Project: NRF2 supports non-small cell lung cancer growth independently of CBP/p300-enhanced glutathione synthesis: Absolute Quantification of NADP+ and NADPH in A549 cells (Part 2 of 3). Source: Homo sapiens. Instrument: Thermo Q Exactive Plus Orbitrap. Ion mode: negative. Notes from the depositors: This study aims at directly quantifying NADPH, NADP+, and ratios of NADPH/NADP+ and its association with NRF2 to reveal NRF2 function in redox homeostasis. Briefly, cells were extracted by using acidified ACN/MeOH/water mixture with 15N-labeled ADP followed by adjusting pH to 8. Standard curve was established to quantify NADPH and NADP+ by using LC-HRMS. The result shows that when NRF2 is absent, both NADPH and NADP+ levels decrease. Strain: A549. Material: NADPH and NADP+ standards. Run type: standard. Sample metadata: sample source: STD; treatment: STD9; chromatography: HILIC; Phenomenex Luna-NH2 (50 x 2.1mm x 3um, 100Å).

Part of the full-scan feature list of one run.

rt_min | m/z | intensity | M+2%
2.52 | 76.970 | 3.2e5 | -
2.52 | 99.007 | 2.8e5 | -
2.52 | 299.013 | 4.5e4 | -
2.52 | 202.980 | 3.2e4 | -
2.52 | 210.008 | 2.6e4 | -
2.52 | 65.015 | 6.9e5 | -
2.52 | 141.032 | 3.3e4 | -
2.52 | 217.030 | 3.1e4 | -
2.52 | 132.996 | 2.6e4 | -
2.53 | 83.025 | 2.9e5 | -
2.53 | 202.029 | 7.5e4 | -
2.53 | 65.015 | 6.8e5 | -
2.53 | 98.972 | 1.8e5 | -
2.53 | 78.966 | 1.0e5 | -
2.53 | 172.104 | 2.6e4 | -
2.54 | 105.020 | 2.9e4 | -
2.54 | 217.050 | 2.6e4 | -
2.55 | 65.015 | 7.3e5 | -
2.55 | 141.013 | 3.3e5 | -
2.55 | 88.041 | 4.3e4 | -
2.55 | 97.976 | 3.0e4 | -
2.56 | 155.947 | 1.4e6 | -
2.56 | 61.021 | 8.2e4 | -
2.56 | 236.105 | 2.6e4 | -
2.56 | 175.043 | 1.2e6 | -
2.57 | 408.284 | 2.9e4 | -
2.57 | 125.043 | 2.7e4 | -
2.58 | 76.970 | 3.6e5 | -
2.58 | 173.962 | 3.1e4 | -
2.58 | 364.239 | 2.8e4 | -
2.58 | 94.981 | 1.0e6 | -
2.58 | 172.950 | 6.2e4 | -
2.58 | 498.316 | 3.7e4 | -
2.58 | 186.114 | 3.1e4 | -
2.58 | 514.303 | 2.7e4 | -
2.59 | 143.072 | 3.8e4 | -
2.59 | 119.017 | 4.2e4 | -
2.59 | 201.077 | 3.2e4 | -
2.59 | 216.977 | 2.6e4 | -
2.60 | 135.971 | 5.7e5 | -
2.60 | 179.056 | 1.1e5 | -
2.61 | 175.043 | 1.2e6 | -
2.61 | 527.323 | 3.0e4 | -
2.61 | 115.077 | 2.6e4 | -
2.62 | 141.034 | 4.5e4 | -
2.62 | 217.037 | 4.5e4 | -
2.62 | 216.973 | 3.9e4 | -
2.62 | 199.007 | 2.7e4 | -
2.62 | 130.088 | 2.6e4 | -
2.64 | 199.062 | 2.7e4 | -
2.64 | 65.015 | 6.3e5 | -
2.65 | 172.081 | 1.6e5 | -
2.65 | 202.978 | 4.0e4 | -
2.65 | 174.985 | 2.8e4 | -
2.65 | 141.012 | 3.6e5 | -
2.65 | 193.054 | 1.3e5 | -
2.65 | 172.950 | 7.5e4 | -
2.65 | 217.995 | 2.8e4 | -
2.65 | 75.009 | 2.6e4 | -
2.66 | 76.970 | 3.3e5 | -
2.66 | 313.931 | 5.0e4 | -
2.66 | 173.961 | 2.8e4 | -
2.66 | 94.981 | 1.1e6 | -
2.66 | 135.971 | 5.3e5 | -
2.66 | 128.036 | 3.3e4 | -
2.67 | 202.979 | 3.6e4 | -
2.67 | 726.967 | 6.0e4 | -
2.68 | 172.082 | 1.5e5 | -
2.68 | 172.950 | 7.0e4 | -
2.68 | 216.973 | 3.5e4 | -
2.68 | 141.004 | 3.0e4 | -
2.68 | 175.043 | 1.2e6 | -
2.70 | 141.026 | 1.2e5 | -
2.70 | 217.050 | 2.6e4 | -
2.70 | 390.255 | 2.9e4 | -
2.71 | 155.947 | 1.4e6 | -
2.71 | 173.961 | 3.2e4 | -
2.72 | 132.982 | 6.5e5 | -
2.72 | 135.971 | 4.7e5 | -
2.72 | 141.012 | 3.5e5 | -
2.72 | 126.997 | 3.4e4 | -
2.72 | 299.013 | 3.6e4 | -
2.72 | 217.995 | 2.6e4 | -
2.73 | 808.969 | 2.8e4 | -
2.73 | 157.054 | 3.2e4 | -
2.73 | 696.988 | 2.7e4 | -
2.74 | 172.966 | 6.4e4 | -
2.74 | 202.030 | 5.1e4 | -
2.74 | 202.998 | 3.7e4 | -
2.74 | 65.015 | 5.1e5 | -
2.74 | 202.996 | 2.9e4 | -
2.74 | 174.059 | 2.8e4 | -
2.74 | 165.041 | 2.6e4 | -
2.75 | 603.961 | 3.4e4 | -
2.76 | 200.953 | 2.9e4 | -
2.76 | 503.005 | 4.6e4 | -
2.76 | 509.022 | 2.6e4 | -
2.77 | 135.971 | 4.5e5 | -
2.77 | 408.283 | 3.1e4 | -
2.77 | 175.043 | 1.1e6 | -
2.77 | 94.981 | 1.1e6 | -
2.77 | 76.970 | 3.6e5 | -
2.77 | 485.313 | 9.5e4 | -
2.77 | 288.909 | 5.2e4 | -
2.77 | 156.998 | 3.8e4 | -
2.77 | 185.082 | 2.9e4 | -
2.77 | 221.046 | 2.6e4 | -
2.78 | 132.982 | 6.8e5 | -
2.78 | 154.941 | 1.2e5 | -
2.78 | 568.977 | 8.5e4 | -
2.78 | 328.985 | 7.1e4 | -
2.78 | 468.286 | 5.0e4 | -
2.78 | 202.978 | 3.3e4 | -
2.78 | 126.997 | 3.0e4 | -
2.78 | 232.967 | 2.7e4 | -
2.78 | 239.060 | 2.6e4 | -
2.78 | 172.081 | 1.3e5 | -
2.78 | 172.950 | 7.6e4 | -
2.79 | 172.952 | 6.8e4 | -
2.79 | 155.952 | 2.9e4 | -
2.80 | 216.983 | 6.2e4 | -
2.80 | 123.057 | 2.8e4 | -
2.80 | 172.073 | 2.7e4 | -
2.81 | 94.981 | 1.0e6 | -
2.81 | 141.035 | 4.2e4 | -
2.81 | 202.978 | 3.3e4 | -
2.81 | 202.998 | 3.2e4 | -
2.81 | 126.997 | 3.0e4 | -
2.81 | 606.988 | 2.9e4 | -
2.82 | 141.012 | 3.3e5 | -
2.82 | 76.970 | 3.3e5 | -
2.82 | 68.996 | 1.5e5 | -
2.82 | 173.962 | 3.4e4 | -
2.82 | 216.977 | 3.0e4 | -
2.83 | 99.007 | 2.8e5 | -
2.83 | 703.005 | 2.7e4 | -
2.83 | 253.075 | 2.6e4 | -
2.83 | 83.025 | 3.0e5 | -
2.83 | 407.281 | 9.5e4 | -
2.83 | 554.371 | 3.8e4 | -
2.83 | 204.971 | 2.6e4 | -
2.84 | 202.978 | 3.5e4 | -
2.84 | 115.004 | 3.1e5 | -
2.86 | 172.966 | 6.6e4 | -
2.87 | 172.950 | 7.9e4 | -
2.87 | 98.025 | 2.6e4 | -
2.87 | 94.981 | 1.1e6 | -
2.87 | 99.007 | 2.8e5 | -
2.87 | 172.081 | 1.2e5 | -
2.88 | 141.012 | 3.3e5 | -
2.88 | 172.081 | 1.2e5 | -
2.88 | 202.978 | 3.5e4 | -
2.88 | 71.014 | 2.0e5 | -
2.88 | 202.030 | 3.2e4 | -
2.90 | 175.043 | 1.1e6 | -
2.90 | 132.982 | 5.9e5 | -
2.90 | 135.971 | 4.5e5 | -
2.90 | 299.013 | 3.2e4 | -
2.91 | 172.099 | 4.5e4 | -
2.91 | 202.998 | 3.0e4 | -
2.91 | 71.014 | 2.1e5 | -
2.92 | 141.029 | 4.6e4 | -
2.92 | 142.996 | 3.6e4 | -
2.93 | 61.020 | 8.9e4 | -
2.94 | 217.026 | 3.4e4 | -
2.94 | 141.012 | 3.1e5 | -
2.94 | 172.952 | 7.3e4 | -
2.94 | 60.020 | 4.6e4 | -
2.95 | 115.004 | 3.3e5 | -
2.95 | 172.965 | 6.3e4 | -
2.95 | 172.082 | 9.9e4 | -
2.96 | 135.971 | 3.9e5 | -
2.96 | 126.997 | 3.2e4 | -
2.96 | 537.344 | 3.0e4 | -
2.96 | 368.977 | 2.8e4 | -
2.96 | 174.985 | 2.6e4 | -
2.97 | 132.982 | 5.3e5 | -
2.99 | 193.054 | 8.5e4 | -
2.99 | 172.966 | 7.0e4 | -
3.00 | 202.030 | 3.0e4 | -
3.00 | 217.033 | 2.9e4 | -
3.00 | 141.029 | 4.5e4 | -
3.00 | 216.978 | 3.4e4 | -
3.01 | 141.012 | 3.0e5 | -
3.02 | 156.057 | 1.3e6 | -
3.02 | 115.004 | 3.5e5 | -
3.02 | 217.027 | 3.3e4 | -
3.02 | 450.980 | 2.6e4 | -
3.03 | 117.020 | 3.4e5 | -
3.03 | 492.991 | 5.3e4 | -
3.03 | 175.043 | 1.1e6 | -
3.03 | 286.912 | 9.4e4 | -
3.03 | 638.946 | 2.7e4 | -
3.04 | 141.012 | 3.3e5 | -
3.04 | 65.015 | 3.2e5 | -
3.04 | 172.950 | 8.4e4 | -
3.04 | 329.031 | 4.1e4 | -
3.04 | 236.185 | 3.8e4 | -
3.05 | 115.004 | 3.9e5 | -
3.05 | 76.970 | 3.4e5 | -
